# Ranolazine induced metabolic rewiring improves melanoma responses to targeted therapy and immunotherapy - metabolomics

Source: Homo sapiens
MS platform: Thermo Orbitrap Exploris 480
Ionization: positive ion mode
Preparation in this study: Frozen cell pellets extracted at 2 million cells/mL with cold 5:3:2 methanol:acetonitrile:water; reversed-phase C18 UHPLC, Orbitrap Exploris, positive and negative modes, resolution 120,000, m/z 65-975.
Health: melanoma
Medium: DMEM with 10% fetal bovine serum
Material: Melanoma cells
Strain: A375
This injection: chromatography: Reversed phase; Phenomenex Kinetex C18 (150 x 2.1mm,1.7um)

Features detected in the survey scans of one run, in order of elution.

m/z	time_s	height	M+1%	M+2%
382.316	140	1.1e5	-	-
401.341	140	2.0e5	27	-
338.290	140	1.6e5	16	-
299.219	140	1.5e5	-	-
340.357	140	1.4e5	-	-
343.246	140	9.7e4	-	-
387.272	140	8.7e4	-	-
321.264	140	7.6e4	-	-
243.136	140	6.4e4	-	-
345.185	140	5.6e4	-	-
294.264	141	1.7e5	-	-
277.237	141	1.4e5	-	-
156.991	141	5.4e4	-	-
267.172	141	3.2e5	-	-
99.014	141	1.2e5	-	-
593.442	141	1.2e5	68	-
289.154	141	4.1e4	-	-
417.345	141	8.6e5	24	-
198.185	141	3.8e5	24	-
235.169	141	2.6e5	-	-
219.195	141	1.5e5	-	-
200.201	141	1.3e5	-	-
207.018	141	1.2e5	-	-
449.327	141	6.9e4	-	-
416.264	141	6.6e4	-	-
155.993	141	5.7e4	-	-
378.321	141	5.4e4	-	-
536.166	141	4.8e4	-	-
779.541	141	4.5e4	-	-
249.185	141	4.4e4	-	-
796.619	141	4.1e4	-	-
353.269	141	3.9e4	-	-
614.405	141	4.2e5	36	-
528.309	141	1.3e5	-	-
204.138	141	1.1e5	-	-
676.421	141	1.0e5	52	-
364.145	141	6.9e4	-	-
393.261	141	6.1e4	-	-
544.863	141	5.6e4	-	-
232.112	141	5.5e4	-	-
